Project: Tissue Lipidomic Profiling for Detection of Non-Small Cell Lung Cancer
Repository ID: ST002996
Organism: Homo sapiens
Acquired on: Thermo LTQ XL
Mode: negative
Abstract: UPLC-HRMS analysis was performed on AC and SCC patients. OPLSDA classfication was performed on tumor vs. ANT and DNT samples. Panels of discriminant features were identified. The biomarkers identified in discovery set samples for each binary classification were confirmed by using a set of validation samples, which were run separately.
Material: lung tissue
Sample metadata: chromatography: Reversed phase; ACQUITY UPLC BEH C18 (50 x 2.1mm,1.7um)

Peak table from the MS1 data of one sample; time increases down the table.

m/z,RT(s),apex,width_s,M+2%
746.5929,813,5.4e6,5,11
695.5956,813,1.9e6,7,12
668.5767,813,1.5e6,6,35
388.1183,813,1.5e6,16,-
832.6233,815,4.2e6,5,-
377.0860,816,8.7e6,9,32
112.9843,816,8.1e6,13,-
295.0648,816,5.3e6,9,2
404.1049,816,4.4e6,9,3
371.1369,816,4.0e6,6,3
455.1024,816,3.4e6,12,5
875.6872,816,3.2e6,6,-
756.5925,818,5.4e6,7,12
806.6082,818,4.2e6,6,-
730.5769,818,2.1e6,6,-
782.6084,819,3.0e6,7,15
1180.7963,820,1.5e7,6,28
842.6738,820,8.0e6,6,16
910.6614,820,3.4e6,5,-
796.6299,820,1.8e6,5,-
859.6634,820,1.5e6,3,17
834.6388,820,1.2e6,9,-
874.7003,821,3.3e6,5,-
808.6228,821,1.9e6,9,16
760.6082,823,4.2e7,7,-
682.5921,823,2.2e7,6,34
885.7078,823,1.9e7,5,19
709.6111,823,1.2e7,6,11
858.6233,823,3.7e6,5,-
847.6922,823,2.4e6,5,-
692.6212,825,4.5e8,5,12
646.6145,825,5.9e6,6,10
736.6473,825,1.6e6,7,-
173.1564,825,1.3e6,5,-
1018.7428,826,3.9e6,6,22
731.6303,826,1.5e6,6,19
859.6933,827,2.8e8,7,16
666.6057,827,1.6e8,6,12
718.6365,827,1.7e7,6,14
927.6793,827,4.2e6,9,19
